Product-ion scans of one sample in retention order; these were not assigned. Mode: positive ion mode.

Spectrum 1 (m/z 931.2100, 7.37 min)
355.0620 2, 356.0656 1, 357.0545 1, 371.0893 1, 467.1007 1, 491.0632 1, 541.1180 1, 781.1932 4, 782.1923 1, 783.1924 1, 784.1766 1, 914.2141 1, 929.2391 2, 931.2087 100

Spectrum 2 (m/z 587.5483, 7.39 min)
184.8685 1, 519.2579 10, 520.2608 4, 521.2657 1, 587.5474 100

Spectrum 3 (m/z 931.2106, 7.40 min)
223.0455 1, 299.0472 1, 356.0627 1, 467.0922 2, 491.0549 2, 541.1204 1, 685.4448 1, 781.1901 3, 782.1882 3, 783.1906 3, 929.2365 4, 931.2097 100

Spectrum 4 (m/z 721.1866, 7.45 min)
237.0642 6, 238.0643 4, 239.0592 4, 299.0544 2, 355.0616 4, 356.0610 4, 357.0604 6, 359.0203 2, 361.0190 3, 431.0785 2, 519.2596 4, 587.5431 2, 685.4351 24, 721.1863 100

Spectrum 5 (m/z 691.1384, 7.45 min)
104.9640 1, 184.8694 1, 200.9318 1, 214.9505 1, 225.0221 1, 225.0451 1, 252.8661 1, 299.0528 2, 301.0463 1, 355.0611 2, 356.0599 1, 687.4454 4, 688.4501 3, 691.1397 100

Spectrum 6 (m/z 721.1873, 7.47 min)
237.0643 7, 238.0651 2, 239.0611 3, 299.0478 2, 355.0622 3, 356.0614 4, 357.0598 4, 359.0219 3, 361.0169 4, 373.0895 2, 519.2580 4, 587.5514 2, 685.4364 20, 721.1868 100

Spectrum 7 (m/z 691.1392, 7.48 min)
158.9418 1, 172.9583 1, 223.0457 1, 224.0474 1, 240.9514 1, 299.0475 2, 300.0468 1, 301.0482 1, 357.0580 2, 687.4406 4, 688.4434 3, 689.4449 1, 689.5269 1, 691.1382 100

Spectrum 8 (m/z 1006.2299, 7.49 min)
355.0574 2, 467.0980 2, 855.2009 4, 856.2050 2, 857.2050 3, 1006.2314 100

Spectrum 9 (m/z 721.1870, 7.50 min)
237.0629 11, 238.0633 5, 239.0609 4, 286.9936 2, 299.0487 3, 301.0491 3, 355.0606 4, 356.0625 5, 357.0583 6, 359.0196 4, 361.0177 4, 431.0799 3, 685.4399 18, 721.1868 100

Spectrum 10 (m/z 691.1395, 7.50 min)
104.9643 1, 158.9435 1, 223.0506 2, 240.9499 1, 285.0050 1, 299.0482 2, 355.0568 1, 356.0661 1, 357.0526 1, 553.4529 1, 687.4490 5, 688.4467 3, 689.4548 1, 691.1392 100

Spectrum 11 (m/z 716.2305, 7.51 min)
223.0474 25, 225.0255 20, 237.0633 98, 238.0644 18, 284.9972 34, 285.9982 17, 299.0495 44, 355.0617 100, 356.0604 44, 357.0579 20, 359.0195 51, 360.0211 26, 371.0930 24, 429.0835 36

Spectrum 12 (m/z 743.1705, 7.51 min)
150.9958 7, 214.9524 7, 225.0168 17, 254.9690 7, 299.0416 78, 300.0429 23, 301.0442 12, 373.0678 8, 467.0965 100, 468.1019 46, 469.0940 19, 541.1184 99, 542.1193 49, 543.1174 34

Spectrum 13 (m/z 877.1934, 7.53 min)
359.0482 34, 360.0485 9, 433.0697 31, 434.0706 12, 435.0688 6, 467.0975 41, 468.0988 15, 469.0948 10, 541.1189 100, 542.1188 52, 543.1169 33, 544.1178 11, 615.1376 13, 616.1367 7

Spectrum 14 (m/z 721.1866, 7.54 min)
237.0639 11, 238.0650 5, 239.0621 5, 284.9974 4, 301.0471 4, 355.0620 7, 356.0616 8, 357.0595 12, 358.0595 4, 359.0192 5, 360.0204 3, 361.0193 4, 685.4365 20, 721.1860 100

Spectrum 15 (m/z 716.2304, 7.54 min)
223.0459 26, 225.0267 18, 237.0635 93, 238.0640 18, 281.0386 17, 284.9971 36, 299.0502 37, 341.0068 20, 355.0607 100, 356.0612 33, 357.0598 23, 359.0198 56, 371.0929 28, 429.0823 24

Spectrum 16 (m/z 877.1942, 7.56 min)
359.0480 33, 360.0485 9, 433.0703 30, 434.0709 12, 435.0686 6, 467.0978 39, 468.0983 16, 469.0959 9, 541.1188 100, 542.1197 53, 543.1173 33, 544.1171 10, 615.1399 11, 616.1403 6

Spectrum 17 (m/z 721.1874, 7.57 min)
172.9593 3, 214.9505 3, 239.0638 6, 254.9705 3, 285.9954 3, 357.0664 5, 459.2008 4, 519.2596 5, 587.5548 4, 685.4370 100, 686.4349 3, 721.1912 38

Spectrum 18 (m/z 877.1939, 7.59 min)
359.0483 31, 360.0494 9, 433.0703 30, 434.0712 10, 435.0682 6, 467.0979 37, 468.0990 15, 469.0956 10, 541.1191 100, 542.1200 52, 543.1177 33, 544.1188 10, 615.1394 12, 616.1409 7

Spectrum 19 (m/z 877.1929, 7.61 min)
359.0476 30, 360.0484 8, 433.0694 29, 434.0707 11, 435.0678 6, 467.0969 36, 468.0980 16, 469.0950 10, 541.1180 100, 542.1188 50, 543.1167 32, 544.1171 10, 615.1381 11, 616.1395 6

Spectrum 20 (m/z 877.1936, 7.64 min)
359.0480 31, 360.0489 9, 433.0700 30, 434.0706 11, 435.0682 6, 467.0973 37, 468.0981 17, 469.0961 9, 541.1188 100, 542.1193 51, 543.1175 34, 544.1172 11, 615.1391 12, 616.1407 7

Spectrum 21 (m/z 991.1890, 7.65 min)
359.0475 4, 433.0711 5, 467.0999 3, 468.0996 2, 541.1182 10, 542.1180 3, 543.1171 3, 855.2094 100, 856.2117 79, 857.2101 68, 858.2088 34, 859.2103 12, 860.2054 4

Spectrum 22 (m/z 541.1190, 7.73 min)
90.9462 1, 132.9614 1, 149.0214 1, 167.0327 1, 169.0293 1, 172.9574 1, 184.8692 1, 186.9758 1, 256.2516 1, 299.0486 1, 300.0485 1, 301.0461 2, 311.2857 1, 541.1178 100

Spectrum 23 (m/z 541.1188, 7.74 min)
104.9635 1, 151.0169 1, 158.9406 1, 172.9581 1, 184.8693 1, 256.2489 1, 283.0358 1, 299.0524 2, 301.0485 1, 302.0465 1, 311.2845 1, 417.0266 1, 541.1182 100

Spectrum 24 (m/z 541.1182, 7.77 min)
73.0136 1, 104.9648 1, 147.0402 1, 169.0320 1, 172.9573 1, 184.8686 1, 240.9502 1, 256.2466 1, 283.0374 1, 299.0495 1, 300.0484 1, 301.0486 1, 541.1178 100

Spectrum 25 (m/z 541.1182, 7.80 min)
90.9457 1, 104.9641 1, 149.0214 1, 158.9418 1, 167.0351 1, 172.9578 1, 184.8705 1, 186.9731 1, 299.0517 1, 300.0508 1, 301.0471 1, 302.0477 1, 417.0296 1, 541.1181 100

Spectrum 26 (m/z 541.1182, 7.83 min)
104.9638 4, 149.0363 1, 158.9422 1, 172.9586 3, 175.0124 1, 184.8682 2, 186.9744 1, 254.9666 1, 256.2518 2, 283.2506 1, 299.0516 1, 300.0495 2, 301.0469 1, 541.1183 100

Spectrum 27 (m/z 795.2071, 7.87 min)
237.0657 8, 239.0611 3, 240.9524 3, 299.0479 3, 300.0501 4, 301.0471 3, 355.0583 8, 356.0633 6, 357.0581 8, 359.0194 4, 361.0183 4, 430.0843 3, 431.0783 3, 795.2069 100

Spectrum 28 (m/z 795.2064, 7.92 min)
223.0463 5, 237.0652 18, 238.0647 6, 239.0628 5, 284.9995 5, 299.0493 9, 300.0501 6, 355.0623 12, 356.0627 9, 357.0577 12, 359.0203 5, 360.0184 5, 361.0161 7, 795.2057 100

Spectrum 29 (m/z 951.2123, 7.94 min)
433.0694 34, 434.0715 14, 467.0970 30, 468.0977 14, 469.0959 7, 507.0901 13, 541.1176 100, 542.1188 50, 543.1161 32, 544.1171 11, 615.1395 22, 616.1390 12, 617.1379 7, 798.2043 7

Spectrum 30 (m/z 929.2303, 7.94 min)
284.9976 5, 299.0501 7, 355.0602 18, 356.0616 12, 357.0603 10, 359.0198 6, 361.0190 4, 371.0905 4, 429.0799 4, 795.2065 44, 796.2073 30, 797.2047 17, 798.2046 9, 929.2303 100

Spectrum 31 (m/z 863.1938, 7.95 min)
299.0415 27, 373.0646 47, 374.0631 10, 467.0973 25, 468.0977 8, 469.0956 8, 541.1179 43, 542.1196 24, 543.1154 13, 795.2048 100, 796.2040 78, 797.2041 50, 798.2019 24, 799.2056 8

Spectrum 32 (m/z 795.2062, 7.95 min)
237.0630 12, 238.0637 6, 239.0620 6, 284.9978 5, 299.0487 9, 300.0512 4, 355.0595 11, 356.0599 10, 357.0595 13, 359.0202 6, 360.0224 5, 361.0179 5, 373.0897 5, 795.2048 100

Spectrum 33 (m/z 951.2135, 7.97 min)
359.0487 9, 433.0698 38, 434.0711 14, 435.0695 9, 467.0981 29, 468.0974 10, 507.0918 13, 541.1188 100, 542.1190 50, 543.1169 33, 544.1184 11, 615.1392 21, 616.1398 12, 617.1364 8

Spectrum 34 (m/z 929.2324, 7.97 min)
299.0497 7, 355.0613 19, 356.0616 14, 357.0587 11, 359.0188 8, 371.0931 6, 372.0934 6, 429.0821 6, 430.0826 5, 795.2079 36, 796.2072 26, 797.2068 17, 798.2075 6, 929.2307 100

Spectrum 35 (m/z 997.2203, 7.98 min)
433.0706 48, 434.0710 19, 467.0977 27, 507.0912 22, 541.1183 100, 542.1196 49, 543.1183 34, 615.1392 21, 616.1381 14, 929.2303 74, 930.2319 67, 931.2286 54, 932.2264 31, 933.2272 12

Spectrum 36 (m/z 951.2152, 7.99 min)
433.0702 36, 434.0704 13, 435.0685 9, 467.0980 29, 468.0995 12, 469.0965 8, 507.0912 13, 541.1193 100, 542.1201 48, 543.1182 33, 544.1192 10, 615.1401 20, 616.1412 11, 617.1369 9

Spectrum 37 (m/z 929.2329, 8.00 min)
223.0477 5, 299.0500 6, 355.0609 19, 356.0613 13, 357.0594 11, 359.0202 7, 360.0223 4, 371.0940 6, 372.0932 4, 373.0922 4, 429.0824 5, 430.0840 4, 431.0811 4, 929.2319 100

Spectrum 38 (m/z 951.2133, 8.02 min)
359.0484 8, 433.0698 36, 434.0706 13, 467.0974 31, 468.0988 13, 469.0966 7, 507.0909 13, 541.1184 100, 542.1194 46, 543.1172 31, 544.1178 10, 615.1398 21, 616.1411 12, 617.1371 8

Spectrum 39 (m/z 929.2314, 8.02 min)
284.9966 4, 299.0507 7, 355.0610 21, 356.0613 13, 357.0584 11, 359.0196 6, 360.0199 6, 371.0918 6, 372.0934 4, 373.0882 4, 429.0820 4, 430.0831 4, 431.0793 4, 929.2308 100

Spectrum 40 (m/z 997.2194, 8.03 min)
433.0697 51, 434.0711 16, 467.0971 26, 468.0988 12, 507.0913 17, 541.1185 100, 542.1192 49, 543.1174 31, 615.1399 21, 616.1403 15, 929.2302 66, 930.2322 62, 931.2304 53, 932.2314 31

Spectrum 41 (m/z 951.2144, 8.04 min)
359.0482 8, 433.0697 40, 434.0713 13, 467.0980 31, 468.0988 13, 469.0961 8, 507.0914 12, 541.1193 100, 542.1193 50, 543.1177 33, 544.1169 10, 615.1392 22, 616.1401 13, 617.1389 9

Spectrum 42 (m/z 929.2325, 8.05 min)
223.0470 3, 284.9978 4, 299.0502 7, 355.0612 18, 356.0630 11, 357.0601 9, 359.0194 6, 360.0214 4, 371.0927 6, 372.0950 4, 373.0900 5, 429.0818 4, 430.0839 4, 929.2321 100

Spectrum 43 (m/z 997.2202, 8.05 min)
433.0706 49, 434.0702 16, 435.0696 11, 467.0977 24, 507.0913 19, 541.1194 100, 542.1203 47, 543.1176 32, 615.1403 21, 616.1401 12, 929.2324 71, 930.2328 61, 931.2310 57, 932.2305 29

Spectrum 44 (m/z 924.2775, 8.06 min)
223.0477 16, 281.0393 12, 284.9969 16, 299.0513 36, 355.0616 100, 356.0616 34, 357.0599 19, 359.0207 37, 360.0209 12, 371.0934 37, 372.0945 13, 429.0833 33, 430.0832 14, 445.1128 10

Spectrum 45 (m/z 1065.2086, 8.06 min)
433.0694 4, 434.0743 2, 467.0990 4, 507.0924 3, 541.1170 8, 542.1185 4, 543.1171 4, 615.1390 3, 929.2302 100, 930.2314 80, 931.2314 71, 932.2313 30, 933.2269 16, 934.2322 7

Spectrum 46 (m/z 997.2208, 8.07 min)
433.0705 49, 434.0709 18, 467.0985 27, 468.0996 12, 507.0913 18, 541.1191 100, 542.1206 50, 543.1182 30, 615.1407 18, 616.1404 13, 929.2335 68, 930.2321 66, 931.2316 54, 932.2301 27

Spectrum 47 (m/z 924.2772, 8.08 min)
223.0480 19, 284.9967 15, 299.0509 33, 341.0098 9, 355.0614 100, 356.0631 35, 357.0612 21, 359.0205 33, 360.0212 12, 371.0926 36, 372.0939 12, 429.0828 29, 430.0844 12, 445.1166 11

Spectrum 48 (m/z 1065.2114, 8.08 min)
433.0691 5, 434.0711 2, 467.0971 5, 507.0892 3, 541.1194 9, 542.1186 3, 543.1179 5, 615.1483 3, 929.2317 94, 930.2327 100, 931.2305 80, 932.2321 44, 933.2280 16, 934.2365 6

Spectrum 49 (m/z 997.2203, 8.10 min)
433.0696 47, 434.0734 11, 467.0980 24, 507.0918 18, 541.1188 100, 542.1178 51, 543.1171 35, 615.1392 19, 616.1407 13, 929.2314 75, 930.2315 58, 931.2297 53, 932.2320 29, 933.2283 14

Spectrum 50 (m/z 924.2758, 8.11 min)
223.0468 18, 281.0385 13, 284.9973 24, 299.0507 32, 355.0610 100, 356.0619 37, 357.0579 24, 359.0195 32, 360.0198 13, 371.0925 44, 372.0947 16, 429.0842 29, 430.0855 15, 445.1111 13

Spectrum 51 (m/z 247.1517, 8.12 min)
83.0307 2, 107.0325 12, 124.0611 100, 125.0641 5, 148.0633 18, 149.0684 2, 165.0940 7, 166.0941 2

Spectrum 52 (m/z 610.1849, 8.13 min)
73.0143 13, 149.0223 25, 167.0337 19, 221.0676 24, 239.0800 40, 266.9861 18, 281.0388 17, 284.9973 47, 299.0506 43, 300.0509 13, 355.0607 100, 356.0615 33, 357.0585 18, 418.9874 17

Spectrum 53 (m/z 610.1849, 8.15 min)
149.0219 19, 167.0346 18, 221.0675 23, 239.0802 43, 266.9854 16, 281.0382 15, 284.9971 47, 285.9980 13, 299.0504 41, 355.0612 100, 356.0616 32, 357.0593 17, 400.9768 11, 418.9911 14

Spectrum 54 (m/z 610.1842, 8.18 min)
73.0141 13, 149.0217 19, 167.0341 15, 221.0674 21, 239.0795 45, 266.9853 17, 281.0387 17, 284.9968 44, 285.9982 13, 299.0504 43, 355.0609 100, 356.0616 32, 357.0583 21, 418.9886 16

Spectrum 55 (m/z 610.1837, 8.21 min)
73.0141 16, 149.0216 26, 167.0342 18, 221.0673 23, 239.0791 45, 266.9854 19, 281.0384 17, 284.9966 52, 299.0494 49, 300.0504 14, 355.0610 100, 356.0615 36, 357.0578 19, 418.9893 16

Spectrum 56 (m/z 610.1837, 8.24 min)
73.0141 12, 149.0217 19, 167.0342 17, 221.0676 23, 239.0789 43, 266.9857 15, 281.0387 16, 284.9968 46, 285.9975 11, 299.0498 44, 355.0607 100, 356.0611 32, 357.0584 21, 418.9898 16

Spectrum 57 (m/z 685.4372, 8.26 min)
685.4373 100

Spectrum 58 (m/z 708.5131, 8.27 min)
439.1999 13, 440.2031 5, 495.2623 100, 496.2649 26, 497.2738 7, 551.3264 92, 552.3301 41, 553.3318 10, 607.3895 86, 608.3929 30, 609.3982 8, 663.4542 56, 664.4577 25, 665.4601 4

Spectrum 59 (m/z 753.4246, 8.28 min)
88.0817 16, 685.4365 100, 686.4391 52, 687.4438 10, 688.4468 2

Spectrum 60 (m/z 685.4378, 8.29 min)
685.4372 100

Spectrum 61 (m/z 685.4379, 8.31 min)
685.4375 100

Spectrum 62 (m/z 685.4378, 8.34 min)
685.4370 100

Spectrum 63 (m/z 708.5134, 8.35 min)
383.1310 4, 439.1985 18, 495.2626 87, 496.2668 23, 497.2751 4, 551.3274 100, 552.3294 34, 553.3309 8, 607.3902 83, 608.3947 34, 609.4009 7, 663.4547 63, 664.4581 28, 665.4607 7

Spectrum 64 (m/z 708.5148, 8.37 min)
439.1992 25, 440.2032 6, 495.2629 100, 496.2666 30, 497.2700 5, 551.3275 99, 552.3295 34, 553.3312 5, 607.3922 77, 608.3940 35, 609.3994 5, 663.4556 58, 664.4570 27, 665.4621 4

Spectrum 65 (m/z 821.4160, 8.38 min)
685.4379 100, 686.4417 53, 687.4438 12, 688.4481 2

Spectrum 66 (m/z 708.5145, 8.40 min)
383.1335 5, 439.1983 21, 440.2029 7, 495.2631 100, 496.2661 32, 497.2678 6, 551.3267 94, 552.3306 30, 553.3306 6, 607.3911 70, 608.3936 31, 609.3956 5, 663.4543 44, 664.4573 23

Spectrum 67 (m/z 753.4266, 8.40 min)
88.0814 10, 685.4383 100, 686.4412 50, 687.4448 10, 688.4512 2

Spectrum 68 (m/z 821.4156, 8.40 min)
685.4375 100, 686.4408 51, 687.4444 11, 688.4488 2

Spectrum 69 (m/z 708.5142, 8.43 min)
439.1982 20, 440.2033 6, 495.2632 92, 496.2666 30, 497.2715 6, 551.3276 100, 552.3288 38, 553.3365 8, 607.3911 78, 608.3954 32, 609.3991 6, 663.4563 50, 664.4587 24, 665.4604 4

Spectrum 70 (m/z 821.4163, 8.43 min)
685.4385 100, 686.4428 50, 687.4462 10

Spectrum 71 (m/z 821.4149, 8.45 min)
685.4376 100, 686.4417 49, 687.4437 11

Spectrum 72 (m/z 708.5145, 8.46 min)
439.1978 22, 440.2009 6, 495.2629 93, 496.2655 30, 497.2679 6, 551.3276 100, 552.3307 37, 553.3314 8, 607.3908 82, 608.3959 34, 609.3954 8, 663.4538 52, 664.4597 24, 665.4643 7

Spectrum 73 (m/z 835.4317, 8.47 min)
173.0590 2, 685.4371 100, 686.4410 52, 687.4441 12

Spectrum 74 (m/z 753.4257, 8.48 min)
88.0818 9, 685.4364 100, 686.4408 49, 687.4448 11, 688.4480 2

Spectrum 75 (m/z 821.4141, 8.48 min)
685.4365 100, 686.4407 47, 687.4429 11

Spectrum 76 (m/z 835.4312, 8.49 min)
173.0568 3, 685.4370 100, 686.4404 53, 687.4440 11

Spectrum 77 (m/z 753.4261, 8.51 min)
88.0813 18, 685.4371 100, 686.4409 48, 687.4449 12

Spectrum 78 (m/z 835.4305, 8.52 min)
104.9645 2, 173.0569 4, 685.4368 100, 686.4404 44, 687.4412 10

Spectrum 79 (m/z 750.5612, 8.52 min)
88.0814 16, 685.4368 100, 686.4417 36, 687.4448 7

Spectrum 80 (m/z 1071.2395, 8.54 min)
467.0960 27, 507.0905 31, 508.0907 17, 541.1180 100, 542.1195 47, 543.1157 31, 581.1141 16, 615.1400 29, 616.1406 19, 1003.2504 67, 1004.2525 70, 1005.2504 63, 1006.2506 31, 1007.2479 15

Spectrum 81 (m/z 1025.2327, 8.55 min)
433.0706 11, 467.0986 30, 468.1001 13, 469.0968 9, 507.0906 27, 508.0915 7, 541.1189 100, 542.1188 48, 543.1169 35, 544.1166 10, 581.1124 10, 615.1396 29, 616.1432 17, 617.1370 12

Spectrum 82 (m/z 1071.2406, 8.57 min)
467.0974 25, 507.0908 34, 541.1183 100, 542.1193 48, 543.1180 32, 581.1133 15, 615.1386 24, 616.1401 16, 617.1373 15, 1003.2506 70, 1004.2523 69, 1005.2518 59, 1006.2494 34, 1007.2485 13

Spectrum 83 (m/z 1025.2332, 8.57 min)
433.0698 9, 467.0989 28, 468.0984 13, 469.0970 6, 507.0918 21, 508.0945 11, 541.1196 100, 542.1202 51, 543.1187 28, 544.1171 11, 581.1101 9, 615.1396 27, 616.1397 16, 617.1367 13

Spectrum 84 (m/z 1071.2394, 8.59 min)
467.0965 25, 507.0910 39, 508.0913 17, 541.1183 100, 542.1195 49, 543.1169 30, 581.1107 13, 615.1383 27, 616.1389 17, 1003.2490 73, 1004.2508 70, 1005.2490 57, 1006.2494 33, 1007.2468 13

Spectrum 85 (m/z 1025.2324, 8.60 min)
433.0688 8, 467.0972 30, 468.0988 14, 507.0909 25, 508.0910 12, 509.0901 9, 541.1189 100, 542.1191 49, 543.1165 38, 544.1175 11, 581.1103 10, 615.1380 35, 616.1414 18, 617.1390 12

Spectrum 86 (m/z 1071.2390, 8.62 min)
467.0974 26, 507.0917 32, 508.0919 14, 541.1185 100, 542.1207 51, 543.1152 31, 581.1133 14, 615.1401 29, 616.1395 16, 1003.2501 76, 1004.2524 68, 1005.2522 67, 1006.2515 33, 1007.2485 14

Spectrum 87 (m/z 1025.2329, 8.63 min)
433.0708 8, 467.0962 29, 468.0968 10, 469.0981 8, 507.0902 26, 508.0914 13, 541.1182 100, 542.1198 53, 543.1182 32, 544.1172 11, 581.1138 9, 615.1393 26, 616.1407 14, 617.1354 13

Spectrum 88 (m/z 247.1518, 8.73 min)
107.0314 13, 124.0614 100, 125.0615 5, 148.0647 18, 165.0927 4

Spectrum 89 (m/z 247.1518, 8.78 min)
107.0341 19, 124.0612 100, 125.0647 9, 148.0640 32, 165.0922 9, 177.0286 4

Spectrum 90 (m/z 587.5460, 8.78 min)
104.9633 7, 132.9629 2, 158.9422 3, 166.9888 2, 172.9594 6, 240.9511 2, 497.2771 4, 519.2595 78, 520.2614 26, 521.2635 4, 584.3010 2, 585.5302 19, 587.5482 100

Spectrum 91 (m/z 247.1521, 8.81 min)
107.0321 17, 124.0611 100, 125.0639 4, 148.0626 25, 165.0926 5

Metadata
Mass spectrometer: impact HD
Study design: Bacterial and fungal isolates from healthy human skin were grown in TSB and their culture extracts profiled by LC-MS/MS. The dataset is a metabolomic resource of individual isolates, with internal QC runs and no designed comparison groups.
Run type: pooled QC
Data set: Human Skin Microbiome Isolates
